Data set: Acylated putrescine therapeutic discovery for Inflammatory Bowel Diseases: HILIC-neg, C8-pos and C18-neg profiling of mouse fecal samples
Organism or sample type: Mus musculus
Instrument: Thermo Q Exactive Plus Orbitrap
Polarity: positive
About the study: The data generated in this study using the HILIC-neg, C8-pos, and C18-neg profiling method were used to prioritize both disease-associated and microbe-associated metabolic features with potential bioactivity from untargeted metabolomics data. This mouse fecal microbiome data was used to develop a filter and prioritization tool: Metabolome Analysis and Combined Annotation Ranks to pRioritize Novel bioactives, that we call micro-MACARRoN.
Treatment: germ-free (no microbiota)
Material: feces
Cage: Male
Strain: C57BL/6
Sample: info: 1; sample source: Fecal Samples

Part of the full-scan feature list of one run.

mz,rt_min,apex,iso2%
242.284,3.80,4.7e5,-
312.194,3.80,4.0e5,-
366.264,3.80,3.2e5,-
225.149,3.80,3.0e5,-
285.206,3.80,2.6e5,-
253.180,3.81,6.2e5,-
243.159,3.81,4.2e5,-
339.214,3.81,2.5e5,-
586.380,3.81,2.0e5,-
374.200,3.81,1.9e5,-
281.211,3.81,1.8e5,-
342.264,3.81,3.5e5,-
417.251,3.81,2.2e5,-
257.230,3.81,2.1e5,-
307.247,3.81,1.9e5,-
237.185,3.82,2.8e5,-
318.300,3.82,4.5e5,-
273.206,3.82,2.4e5,-
299.221,3.82,2.0e5,-
577.356,3.83,2.4e5,-
544.294,3.83,2.3e5,-
227.162,3.83,6.5e5,-
256.300,3.83,3.7e5,-
363.301,3.84,9.0e5,-
454.316,3.84,3.7e5,-
301.293,3.84,3.6e5,-
301.285,3.84,3.3e5,-
589.300,3.84,3.0e5,-
564.320,3.84,2.6e5,-
261.180,3.84,2.3e5,-
442.316,3.84,2.2e5,-
385.283,3.84,1.8e5,-
616.427,3.85,1.1e6,8
660.453,3.85,7.3e5,-
452.243,3.85,2.0e5,-
407.233,3.85,2.2e5,-
367.332,3.85,2.4e5,-
748.505,3.85,2.3e5,-
403.293,3.86,8.4e5,-
426.321,3.86,7.6e5,-
347.306,3.86,4.4e5,-
704.479,3.86,4.3e5,-
383.269,3.86,3.5e5,-
373.274,3.86,2.1e5,-
268.227,3.86,2.1e5,-
603.318,3.86,2.0e5,-
432.369,3.86,1.9e5,-
431.277,3.86,5.9e5,-
555.310,3.86,5.1e5,-
382.314,3.86,4.6e5,-
365.316,3.86,4.3e5,-
405.283,3.86,3.7e5,-
427.296,3.86,3.0e5,-
299.162,3.86,2.7e5,-
416.337,3.86,2.2e5,-
272.222,3.87,8.4e5,-
386.290,3.87,2.8e5,-
387.298,3.87,1.8e5,-
254.211,3.87,1.1e6,-
409.256,3.87,4.3e5,-
290.269,3.87,3.6e5,-
550.341,3.87,2.0e5,-
516.209,3.87,1.8e5,-
332.289,3.88,6.9e5,-
243.195,3.88,6.5e5,-
312.194,3.88,4.4e5,-
407.324,3.88,4.2e5,-
227.211,3.88,2.3e5,-
305.280,3.88,2.3e5,-
449.309,3.88,1.8e5,-
628.427,3.88,2.5e5,-
444.296,3.89,3.4e5,-
327.078,3.89,9.6e5,-
310.235,3.89,8.2e5,-
410.290,3.89,6.2e5,-
225.185,3.89,2.2e5,-
257.211,3.90,1.9e5,-
315.253,3.90,5.8e5,-
372.347,3.90,5.7e5,-
278.209,3.90,2.6e5,-
359.183,3.90,1.9e5,-
297.242,3.91,9.8e5,-
279.232,3.91,8.0e5,-
337.235,3.91,6.0e5,-
395.204,3.91,4.3e5,-
355.211,3.91,4.0e5,-
425.337,3.92,3.7e5,-
286.274,3.92,3.2e5,-
373.222,3.92,1.8e5,-
344.279,3.92,9.9e5,-
517.331,3.92,8.9e5,-
356.279,3.92,8.6e5,-
674.469,3.92,8.4e5,-
272.258,3.92,7.8e5,-
444.332,3.92,2.7e5,-
464.283,3.93,3.6e5,-
447.915,3.93,6.3e5,-
449.912,3.93,6.0e5,-
436.879,3.93,2.5e5,-
461.930,3.93,2.3e5,-
328.081,3.93,2.1e5,-
390.779,3.93,1.8e5,-
445.918,3.93,3.5e5,-
338.267,3.93,2.5e5,-
434.882,3.94,8.8e5,-
546.310,3.94,6.8e5,-
456.864,3.94,5.0e5,-
718.495,3.94,4.9e5,13
256.263,3.94,4.4e5,-
269.172,3.94,4.2e5,-
270.242,3.94,2.7e5,-
234.162,3.94,2.2e5,-
466.353,3.94,2.2e5,-
463.928,3.94,2.1e5,-
441.369,3.94,1.9e5,-
450.873,3.94,7.5e5,-
387.193,3.94,6.3e5,-
434.303,3.94,5.3e5,-
390.276,3.94,4.2e5,-
240.232,3.94,3.7e5,-
762.521,3.94,2.5e5,-
451.909,3.94,2.2e5,-
412.290,3.95,4.3e5,-
409.175,3.95,3.6e5,-
712.411,3.95,1.8e5,-
456.317,3.95,3.7e5,-
270.206,3.96,4.3e5,-
399.272,3.96,3.4e5,-
313.237,3.96,3.4e5,-
702.408,3.96,1.8e5,-
575.326,3.96,1.8e5,-
667.950,3.96,1.8e5,-
454.867,3.96,1.1e6,-
665.952,3.96,2.1e5,-
254.248,3.96,2.0e5,-
478.321,3.97,1.1e6,6
257.175,3.97,2.6e5,-
404.276,3.97,1.8e5,-
453.369,3.97,8.7e5,-
568.311,3.97,3.8e5,-
221.154,3.98,2.2e5,-
412.306,3.98,2.1e5,-
265.216,3.98,2.0e5,-
439.353,3.99,7.5e5,-
387.358,3.99,2.7e5,-
308.220,3.99,2.3e5,-
236.172,4.00,2.1e5,-
408.395,4.01,5.7e5,-
330.264,4.01,4.3e5,-
492.327,4.01,1.9e5,-
946.529,4.01,8.2e5,22
732.511,4.01,4.9e5,15
335.219,4.01,4.4e5,-
525.307,4.01,2.0e5,-
388.342,4.01,7.9e5,-
295.227,4.01,5.1e5,-
397.285,4.01,4.4e5,-
327.253,4.01,4.3e5,-
493.281,4.01,3.0e5,-
367.245,4.02,7.8e5,-
419.299,4.02,6.0e5,-
402.231,4.02,4.6e5,-
485.338,4.02,4.0e5,-
291.195,4.02,2.9e5,-
776.537,4.02,2.4e5,-
410.324,4.02,1.1e6,-
238.144,4.02,7.0e5,-
463.325,4.02,5.3e5,-
331.188,4.02,3.2e5,-
364.284,4.02,2.4e5,-
441.311,4.03,6.2e5,-
507.351,4.03,2.2e5,-
228.269,4.04,1.0e6,-
346.331,4.04,3.6e5,-
458.348,4.04,2.3e5,-
344.316,4.04,4.7e5,-
394.295,4.04,4.1e5,-
431.202,4.04,2.9e5,-
251.164,4.04,1.8e5,-
409.220,4.05,7.3e5,-
313.143,4.05,2.6e5,-
391.245,4.05,1.1e6,-
409.342,4.05,4.5e5,-
286.238,4.05,4.1e5,-
269.211,4.05,2.1e5,-
431.325,4.05,1.9e5,-
352.256,4.06,2.9e5,-
317.115,4.06,2.0e5,-
239.201,4.06,1.9e5,-
223.064,4.07,6.1e5,-
242.284,4.07,5.1e5,-
297.082,4.07,3.7e5,-
337.075,4.07,2.4e5,-
384.395,4.07,1.8e5,-
256.227,4.07,9.8e5,-
408.309,4.07,8.6e5,-
438.319,4.07,8.1e5,-
352.321,4.07,7.4e5,-
647.509,4.07,7.2e5,-
398.326,4.07,4.7e5,-
